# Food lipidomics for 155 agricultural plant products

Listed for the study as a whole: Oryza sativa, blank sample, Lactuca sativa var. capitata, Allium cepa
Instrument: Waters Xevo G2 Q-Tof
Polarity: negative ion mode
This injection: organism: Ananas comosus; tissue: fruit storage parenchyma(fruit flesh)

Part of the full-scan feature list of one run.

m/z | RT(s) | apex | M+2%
183.946 | 136 | 2.7e2 | -
324.713 | 137 | 3.0e2 | -
101.933 | 137 | 3.4e2 | -
134.014 | 137 | 2.2e2 | -
136.052 | 138 | 2.2e2 | -
259.880 | 138 | 2.1e2 | -
261.888 | 138 | 2.0e2 | -
177.909 | 138 | 5.3e2 | -
106.040 | 138 | 3.9e2 | -
173.009 | 138 | 2.0e2 | -
144.882 | 138 | 6.4e2 | -
320.714 | 138 | 5.8e2 | -
111.010 | 139 | 2.3e2 | -
111.007 | 139 | 4.6e2 | -
257.875 | 139 | 3.3e2 | -
299.200 | 139 | 2.4e2 | -
121.041 | 139 | 1.9e2 | -
215.941 | 139 | 2.1e2 | -
320.719 | 140 | 5.4e2 | -
107.025 | 140 | 4.0e2 | -
255.819 | 140 | 3.8e2 | -
257.823 | 140 | 5.7e2 | -
324.711 | 140 | 3.4e2 | -
200.860 | 140 | 2.3e2 | -
299.207 | 141 | 3.5e2 | -
144.063 | 141 | 2.1e2 | -
197.805 | 141 | 6.2e2 | -
322.714 | 141 | 5.4e2 | -
177.909 | 141 | 3.8e2 | -
223.902 | 141 | 3.6e2 | -
223.893 | 141 | 4.4e2 | -
331.939 | 142 | 3.5e2 | -
199.806 | 142 | 4.1e2 | -
191.022 | 142 | 4.7e2 | -
255.817 | 143 | 3.7e2 | -
263.891 | 143 | 2.0e2 | -
200.858 | 143 | 1.9e2 | -
148.055 | 143 | 3.3e2 | -
225.798 | 143 | 1.9e2 | -
299.204 | 144 | 2.4e2 | -
299.864 | 144 | 2.2e2 | -
173.012 | 144 | 4.4e2 | -
222.909 | 144 | 4.7e2 | -
134.896 | 144 | 2.4e2 | -
320.711 | 144 | 4.2e2 | -
191.018 | 145 | 4.7e2 | -
119.025 | 145 | 2.2e2 | -
255.823 | 146 | 5.5e2 | -
191.021 | 146 | 4.2e2 | -
123.059 | 146 | 3.1e2 | -
107.024 | 146 | 2.2e2 | -
111.007 | 146 | 3.1e2 | -
134.898 | 146 | 2.3e2 | -
101.931 | 146 | 1.9e2 | -
611.366 | 147 | 4.6e2 | -
195.813 | 147 | 5.7e2 | -
162.836 | 147 | 3.3e2 | -
116.925 | 147 | 4.2e2 | -
322.717 | 147 | 6.3e2 | -
199.807 | 147 | 4.1e2 | -
160.845 | 148 | 3.7e2 | -
299.204 | 148 | 2.6e2 | -
109.043 | 148 | 5.7e2 | -
177.913 | 148 | 3.8e2 | -
144.882 | 148 | 3.1e2 | -
173.008 | 149 | 5.3e2 | -
144.923 | 149 | 3.6e2 | -
331.951 | 149 | 2.8e2 | -
221.900 | 150 | 4.5e2 | -
257.821 | 150 | 3.1e2 | -
160.841 | 150 | 3.0e2 | -
225.799 | 150 | 2.5e2 | -
221.903 | 150 | 5.7e2 | -
142.883 | 150 | 3.5e2 | -
222.914 | 150 | 2.7e2 | -
215.942 | 150 | 2.3e2 | -
195.809 | 150 | 6.4e2 | -
182.837 | 150 | 2.2e2 | -
134.036 | 150 | 4.9e2 | -
200.859 | 150 | 2.6e2 | -
121.038 | 150 | 2.2e2 | -
134.896 | 151 | 3.0e2 | -
219.841 | 151 | 7.0e2 | -
199.803 | 151 | 3.3e2 | -
177.907 | 152 | 6.8e2 | -
219.848 | 152 | 6.1e2 | -
320.720 | 152 | 5.2e2 | -
671.471 | 152 | 4.3e2 | -
331.949 | 152 | 3.0e2 | -
136.052 | 152 | 2.5e2 | -
255.821 | 152 | 3.4e2 | -
121.038 | 152 | 3.2e2 | -
162.838 | 152 | 2.5e2 | -
199.805 | 152 | 4.2e2 | -
299.203 | 153 | 3.5e2 | -
107.025 | 153 | 5.6e2 | -
299.866 | 153 | 2.8e2 | -
669.441 | 153 | 2.6e2 | -
297.867 | 153 | 2.5e2 | -
610.382 | 154 | 5.5e2 | -
144.881 | 154 | 3.3e2 | -
144.925 | 154 | 2.0e2 | -
255.823 | 155 | 5.1e2 | -
177.915 | 155 | 3.6e2 | -
197.804 | 155 | 7.0e2 | -
195.810 | 155 | 6.6e2 | -
221.901 | 155 | 5.6e2 | -
101.934 | 156 | 3.1e2 | -
191.019 | 157 | 6.5e2 | -
134.036 | 157 | 3.3e2 | -
162.838 | 157 | 5.3e2 | -
134.015 | 157 | 2.0e2 | -
221.839 | 158 | 5.4e2 | -
199.806 | 158 | 3.8e2 | -
299.197 | 158 | 2.3e2 | -
144.880 | 158 | 3.5e2 | -
138.019 | 158 | 1.9e2 | -
331.950 | 159 | 4.2e2 | -
318.716 | 160 | 1.9e2 | -
221.902 | 160 | 4.8e2 | -
121.042 | 160 | 3.0e2 | -
144.876 | 161 | 3.4e2 | -
130.042 | 161 | 2.7e2 | -
324.710 | 161 | 2.2e2 | -
199.803 | 161 | 3.4e2 | -
221.842 | 161 | 5.3e2 | -
134.895 | 162 | 5.4e2 | -
191.020 | 162 | 4.9e2 | -
123.055 | 162 | 2.6e2 | -
137.006 | 162 | 2.4e2 | -
118.924 | 162 | 2.4e2 | -
142.883 | 163 | 3.4e2 | -
177.911 | 163 | 5.0e2 | -
324.721 | 163 | 6.0e2 | -
101.933 | 163 | 3.3e2 | -
136.049 | 163 | 2.5e2 | -
144.924 | 164 | 3.2e2 | -
200.857 | 164 | 1.9e2 | -
671.451 | 164 | 1.9e2 | -
109.041 | 164 | 6.0e2 | -
182.836 | 164 | 2.1e2 | -
257.883 | 164 | 2.1e2 | -
320.715 | 165 | 4.9e2 | -
191.025 | 165 | 4.1e2 | -
120.055 | 165 | 3.5e2 | -
177.908 | 165 | 1.9e2 | -
183.854 | 165 | 1.9e2 | -
134.895 | 165 | 2.2e2 | -
465.308 | 166 | 4.5e2 | -
299.200 | 166 | 1.9e2 | -
144.925 | 166 | 3.9e2 | -
255.820 | 166 | 4.5e2 | -
324.714 | 166 | 4.1e2 | -
144.882 | 166 | 3.0e2 | -
142.879 | 167 | 3.2e2 | -
257.818 | 167 | 3.7e2 | -
107.022 | 167 | 2.3e2 | -
821.436 | 167 | 1.9e2 | -
759.441 | 167 | 4.6e2 | -
221.904 | 167 | 4.4e2 | -
786.471 | 168 | 5.8e2 | -
160.842 | 168 | 3.2e2 | -
200.861 | 168 | 3.1e2 | -
770.474 | 168 | 7.0e2 | -
136.050 | 168 | 3.5e2 | -
144.875 | 168 | 2.2e2 | -
191.018 | 169 | 3.8e2 | -
760.454 | 169 | 2.6e2 | -
123.056 | 169 | 2.5e2 | -
377.309 | 169 | 2.9e2 | -
148.052 | 169 | 2.0e2 | -
318.720 | 169 | 1.9e2 | -
299.865 | 170 | 1.9e2 | -
331.958 | 170 | 1.9e2 | -
142.882 | 170 | 3.0e2 | -
144.925 | 170 | 2.4e2 | -
134.893 | 170 | 2.4e2 | -
160.840 | 171 | 2.4e2 | -
199.807 | 171 | 5.4e2 | -
179.908 | 171 | 3.2e2 | -
320.716 | 172 | 5.5e2 | -
177.910 | 172 | 3.8e2 | -
318.715 | 172 | 3.2e2 | -
177.914 | 172 | 2.3e2 | -
197.810 | 172 | 6.8e2 | -
116.927 | 172 | 3.7e2 | -
106.038 | 172 | 3.2e2 | -
374.131 | 173 | 3.5e2 | -
173.008 | 173 | 2.6e2 | -
222.908 | 173 | 2.4e2 | -
144.923 | 173 | 3.3e2 | -
107.024 | 173 | 2.8e2 | -
771.487 | 173 | 4.8e2 | -
299.204 | 173 | 3.6e2 | -
134.037 | 173 | 2.7e2 | -
144.880 | 174 | 4.5e2 | -
182.840 | 174 | 2.8e2 | -
221.903 | 174 | 5.2e2 | -
136.054 | 174 | 3.4e2 | -
134.893 | 174 | 2.9e2 | -
